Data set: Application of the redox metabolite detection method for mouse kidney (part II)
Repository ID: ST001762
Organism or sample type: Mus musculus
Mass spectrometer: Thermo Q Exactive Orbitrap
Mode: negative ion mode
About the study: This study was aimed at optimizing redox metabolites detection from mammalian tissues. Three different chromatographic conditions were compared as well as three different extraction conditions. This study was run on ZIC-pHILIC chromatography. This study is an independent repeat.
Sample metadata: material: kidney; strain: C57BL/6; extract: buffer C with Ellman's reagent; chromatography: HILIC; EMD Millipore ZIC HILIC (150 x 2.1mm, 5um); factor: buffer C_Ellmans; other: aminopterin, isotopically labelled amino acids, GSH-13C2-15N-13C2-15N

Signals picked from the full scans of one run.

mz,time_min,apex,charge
306.940,10.98,4.0e5,1
279.566,10.98,2.2e5,-
391.033,10.98,2.0e5,-
282.020,10.99,9.8e5,2
325.520,10.99,3.8e5,2
402.995,10.99,3.2e5,1
652.049,10.99,3.0e5,1
135.971,10.99,2.5e5,-
372.004,10.99,1.7e5,-
251.104,10.99,1.6e5,-
166.054,10.99,1.4e5,-
332.062,10.99,1.1e5,-
246.992,10.99,8.6e4,-
127.004,10.99,8.6e4,-
273.145,10.99,8.3e4,-
317.147,11.03,3.9e5,1
587.031,11.03,1.8e5,1
105.936,11.03,1.1e5,-
111.020,11.03,7.9e4,-
353.009,11.07,2.5e5,1
230.997,11.07,1.8e5,-
207.114,11.07,1.4e5,-
240.547,11.07,1.2e5,-
185.155,11.07,9.7e4,-
189.052,11.07,8.9e4,-
274.104,11.09,9.7e4,-
482.102,11.10,2.6e5,1
80.965,11.10,1.7e5,-
482.010,11.10,1.6e5,-
143.071,11.10,1.4e5,-
481.168,11.10,1.4e5,-
180.067,11.10,1.2e5,-
307.151,11.10,8.4e4,-
460.028,11.12,3.7e5,1
177.546,11.14,6.0e5,2
454.076,11.14,5.8e5,1
378.081,11.14,3.1e5,1
465.151,11.14,2.6e5,-
310.114,11.14,2.6e5,-
536.069,11.14,2.5e5,1
570.074,11.14,2.2e5,1
403.148,11.14,1.9e5,1
459.199,11.14,1.8e5,1
282.084,11.14,1.8e5,-
719.160,11.14,1.0e5,-
179.020,11.14,9.0e4,-
394.965,11.16,9.9e5,1
384.033,11.16,4.7e5,-
257.981,11.16,9.0e4,-
298.047,11.16,8.6e4,-
197.996,11.17,1.6e5,-
725.112,11.17,1.2e5,-
135.045,11.17,9.0e4,-
136.962,11.17,8.1e4,-
382.965,11.17,7.9e4,-
364.056,11.21,3.0e5,-
310.008,11.21,2.6e5,2
289.115,11.21,2.5e5,-
620.023,11.21,1.9e5,1
112.988,11.21,1.1e5,-
135.038,11.21,9.4e4,-
113.024,11.21,9.0e4,-
186.990,11.21,8.7e4,-
262.963,11.21,8.2e4,-
548.044,11.21,8.1e4,-
332.110,11.23,2.7e5,1
370.979,11.23,1.0e5,-
377.013,11.25,2.1e5,1
197.977,11.25,1.7e5,-
241.012,11.25,1.3e5,-
269.091,11.25,1.0e5,-
337.044,11.25,8.3e4,-
299.065,11.28,1.6e5,-
206.968,11.28,1.5e5,-
349.054,11.28,1.4e5,-
461.082,11.28,1.2e5,-
226.942,11.28,9.3e4,-
304.061,11.28,8.0e4,-
118.999,11.32,8.2e5,-
318.095,11.32,3.3e5,-
135.037,11.32,1.5e5,-
199.970,11.32,1.4e5,-
115.046,11.32,1.3e5,-
447.063,11.32,1.2e5,1
395.048,11.32,9.4e4,-
206.031,11.32,7.9e4,-
481.001,11.34,2.3e5,-
378.189,11.34,1.4e5,-
137.041,11.35,5.1e5,-
149.009,11.35,3.2e5,-
203.104,11.35,2.7e5,-
297.070,11.35,2.7e5,1
373.066,11.35,2.0e5,-
197.995,11.35,1.7e5,-
427.053,11.35,1.5e5,1
350.103,11.35,1.2e5,-
482.996,11.35,9.9e4,1
171.066,11.35,9.6e4,-
344.160,11.39,4.8e5,1
517.155,11.39,2.1e5,1
